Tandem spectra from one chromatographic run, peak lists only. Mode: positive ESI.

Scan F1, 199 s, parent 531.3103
86.0947 → 63
102.0531 → 54
116.0712 → 48
120.0814 → 47
173.1280 → 39
183.1096 → 38
199.1847 → 47
201.1214 → 44
215.1394 → 100
228.1379 → 35
229.1531 → 90
240.1398 → 35
265.1106 → 38
268.1395 → 51

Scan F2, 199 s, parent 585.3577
129.1019 → 12
187.1104 → 18
201.1101 → 11
212.1146 → 11
215.1394 → 14
229.1158 → 13
229.1552 → 17
243.1358 → 14
342.1985 → 10
342.2311 → 11
457.2338 → 13
582.2897 → 14
583.3549 → 43
585.3585 → 100

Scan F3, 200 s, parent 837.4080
215.1407 → 15
301.1125 → 16
345.1746 → 16
458.2062 → 12
474.2134 → 12
515.2492 → 19
573.2862 → 12
638.2829 → 12
672.3315 → 14
794.3950 → 12
795.4133 → 14
820.3812 → 38
821.3965 → 21
837.4094 → 100

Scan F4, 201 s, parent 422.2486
84.0790 → 26
86.0921 → 41
120.0790 → 67
129.1018 → 100
136.0770 → 42
143.1181 → 49
147.1083 → 26
166.0825 → 40
173.0930 → 35
186.1227 → 71
187.1442 → 47
282.1534 → 33
283.1420 → 30
301.1259 → 23

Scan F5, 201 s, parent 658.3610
215.1374 → 31
267.1259 → 16
279.1331 → 87
338.2041 → 16
386.7299 → 26
387.2282 → 16
435.2517 → 27
487.2578 → 18
509.2633 → 23
519.2972 → 24
655.3880 → 15
656.3293 → 28
656.3917 → 15
658.3612 → 100

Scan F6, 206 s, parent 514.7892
86.0944 → 31
120.0791 → 15
159.0762 → 17
186.1218 → 29
187.1057 → 33
215.1384 → 100
229.1147 → 18
229.1532 → 26
243.1320 → 83
357.1689 → 27
428.2477 → 17
460.2524 → 36
512.3221 → 26
514.7941 → 34

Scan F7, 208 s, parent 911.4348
231.0987 → 14
258.1425 → 40
371.2297 → 38
421.2061 → 16
422.1588 → 30
500.2660 → 15
534.2933 → 28
535.3010 → 14
541.2105 → 45
654.2897 → 17
663.3335 → 50
792.3663 → 20
893.4117 → 17
911.4315 → 100

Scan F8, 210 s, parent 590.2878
136.0746 → 100
165.0522 → 16
182.0805 → 85
193.0974 → 33
239.1018 → 96
240.1035 → 21
293.1101 → 21
322.1508 → 21
340.1578 → 22
350.1346 → 32
368.1440 → 19
411.2336 → 16
421.2185 → 36
439.2262 → 56

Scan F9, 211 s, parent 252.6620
84.0812 → 23
101.1037 → 9
103.0504 → 24
104.0559 → 11
120.0785 → 100
121.0845 → 15
123.1213 → 15
129.1021 → 80
130.1020 → 17
169.1672 → 9
179.1456 → 15
197.1593 → 18
198.1671 → 10
224.1736 → 14

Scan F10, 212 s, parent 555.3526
86.0948 → 11
129.1022 → 12
218.1494 → 17
229.1565 → 19
258.1450 → 21
284.1267 → 8
295.1666 → 11
297.1599 → 22
325.1478 → 23
371.2280 → 26
372.2381 → 9
438.2301 → 12
553.8085 → 10
555.3522 → 100

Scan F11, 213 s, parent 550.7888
120.0784 → 23
215.1378 → 43
229.1543 → 23
258.1440 → 100
295.1646 → 34
297.1540 → 64
325.1495 → 71
367.2206 → 24
371.2298 → 35
438.2393 → 31
454.2535 → 22
463.7589 → 28
468.2479 → 21
550.7839 → 45

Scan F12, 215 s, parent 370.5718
86.0938 → 13
127.0851 → 13
129.1008 → 22
147.1138 → 21
155.0800 → 36
157.1057 → 27
187.0711 → 19
218.1487 → 22
225.1688 → 32
242.1962 → 39
269.2070 → 14
270.1922 → 49
284.1246 → 62
355.2804 → 100

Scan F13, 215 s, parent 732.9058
130.0831 → 6
215.1393 → 8
227.1000 → 5
342.2040 → 6
489.2778 → 6
504.2412 → 6
553.2965 → 5
555.3427 → 6
730.3294 → 17
730.3804 → 9
730.8358 → 6
730.9090 → 5
731.3938 → 12
732.9053 → 100

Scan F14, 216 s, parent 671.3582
120.0776 → 9
187.1415 → 7
199.1068 → 48
201.1239 → 22
215.1382 → 15
217.1545 → 9
227.1014 → 100
228.1089 → 12
229.1534 → 9
314.1293 → 6
326.1696 → 52
327.1742 → 10
443.2499 → 70
444.2534 → 15

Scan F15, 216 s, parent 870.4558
287.1368 → 10
398.1671 → 39
399.1660 → 10
469.2426 → 6
497.2333 → 25
610.3208 → 6
622.2772 → 10
628.3278 → 100
629.3306 → 23
630.3329 → 7
640.2962 → 20
721.3499 → 14
739.3580 → 19
870.4586 → 66

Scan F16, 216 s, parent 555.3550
86.0941 → 2
129.0990 → 5
130.0849 → 5
147.1119 → 9
200.1393 → 3
218.1470 → 13
229.1498 → 3
258.1442 → 8
284.1228 → 4
331.2296 → 4
496.3601 → 8
497.3648 → 2
546.8410 → 4
555.3538 → 100

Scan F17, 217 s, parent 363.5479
113.0681 → 17
120.0792 → 100
129.0985 → 26
130.0624 → 25
177.1004 → 28
197.1022 → 62
207.1096 → 28
214.1286 → 22
215.0783 → 49
225.1720 → 21
232.1428 → 23
257.0891 → 22
262.1158 → 19
336.2161 → 31

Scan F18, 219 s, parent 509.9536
120.0787 → 50
129.1005 → 97
185.1619 → 24
186.1227 → 42
226.1179 → 40
229.1545 → 41
231.1032 → 24
263.1418 → 28
277.1191 → 49
279.1691 → 42
303.2027 → 35
386.1797 → 39
476.9329 → 20
509.9510 → 100

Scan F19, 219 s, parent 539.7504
120.0791 → 43
159.0877 → 26
188.0690 → 100
201.1233 → 35
205.0961 → 46
215.1368 → 99
229.1521 → 65
233.1660 → 37
235.1114 → 27
243.1329 → 73
263.1355 → 29
295.1648 → 85
298.1388 → 32
381.1609 → 46

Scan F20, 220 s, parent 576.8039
185.0546 → 28
203.0687 → 24
212.1004 → 25
215.1396 → 25
230.0771 → 32
231.0595 → 44
345.1002 → 50
404.7561 → 76
405.2575 → 39
462.2817 → 20
484.3237 → 100
485.3286 → 41
539.1755 → 21
556.1946 → 21

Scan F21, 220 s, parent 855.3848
229.1472 → 38
416.1824 → 40
494.2641 → 42
531.2156 → 87
688.3154 → 38
736.3439 → 80
737.3217 → 39
741.3370 → 100
837.3726 → 42
848.7277 → 38
852.4067 → 50
852.4427 → 62
852.9315 → 49
853.3995 → 74

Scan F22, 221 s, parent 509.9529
120.0808 → 63
129.1005 → 67
185.1641 → 26
201.1228 → 100
203.1017 → 23
229.1151 → 33
229.1560 → 60
230.1581 → 18
231.0974 → 30
277.1171 → 18
279.1723 → 33
281.1117 → 29
416.2902 → 18
509.9514 → 55

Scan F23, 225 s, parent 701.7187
120.0798 → 30
136.0743 → 15
189.0910 → 14
215.1370 → 17
228.1300 → 20
229.1584 → 14
271.1399 → 32
346.1856 → 12
377.1783 → 13
431.2522 → 20
442.2651 → 13
490.2644 → 14
513.2714 → 25
701.7180 → 100

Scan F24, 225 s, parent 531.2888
120.0796 → 13
187.1457 → 4
199.1783 → 5
215.1375 → 100
216.1425 → 17
217.0821 → 4
229.1493 → 4
235.1240 → 5
245.1237 → 3
295.1743 → 7
318.1769 → 6
350.6864 → 5
362.2090 → 8
399.2210 → 6

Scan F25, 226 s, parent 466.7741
136.0730 → 12
147.1096 → 9
158.1155 → 8
169.0999 → 17
183.1103 → 10
197.1311 → 8
201.1227 → 100
207.1142 → 9
229.1171 → 21
243.1312 → 10
260.1983 → 13
282.1819 → 15
342.1974 → 9
428.2853 → 28

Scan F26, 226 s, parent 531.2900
120.0781 → 10
215.1380 → 100
216.1408 → 11
245.1296 → 5
300.1611 → 3
362.2040 → 10
363.2087 → 4
410.2212 → 3
424.2207 → 5
472.7495 → 6
531.2860 → 4

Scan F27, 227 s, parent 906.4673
215.1383 → 1
271.1850 → 1
274.0974 → 2
391.1963 → 1
675.3312 → 1
677.3951 → 3
678.4034 → 2
793.3762 → 3
794.4049 → 2
843.8796 → 2
889.4445 → 1
902.5139 → 4
903.4981 → 3
906.4665 → 100

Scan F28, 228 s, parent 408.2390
104.0512 → 17
118.0836 → 20
120.0786 → 11
129.1009 → 33
130.1034 → 11
183.1478 → 13
197.1633 → 11
211.1394 → 15
219.0779 → 8
254.1612 → 15
326.1703 → 100
327.1724 → 15
367.2437 → 13
401.2237 → 10

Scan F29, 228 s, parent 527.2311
104.0513 → 27
120.0789 → 56
129.1022 → 27
157.1319 → 100
159.0937 → 30
185.1274 → 32
215.1390 → 65
217.0769 → 37
221.0910 → 53
229.1181 → 35
258.1083 → 36
300.1579 → 58
313.1555 → 38
392.1430 → 30

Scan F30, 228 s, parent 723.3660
185.1644 → 49
213.1576 → 39
247.1410 → 20
357.1793 → 10
361.1713 → 19
489.2684 → 25
490.2758 → 13
603.3053 → 11
604.3108 → 20
703.3632 → 18
717.7036 → 10
720.3885 → 100
721.3942 → 42
723.3665 → 29

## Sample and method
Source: Homo sapiens
Mass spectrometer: maXis
Clinical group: cystic fibrosis
Method: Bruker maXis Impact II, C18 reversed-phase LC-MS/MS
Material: sputum
Extract: ethyl acetate and methanol
Dataset: Longitudinal CF Sputum Samples
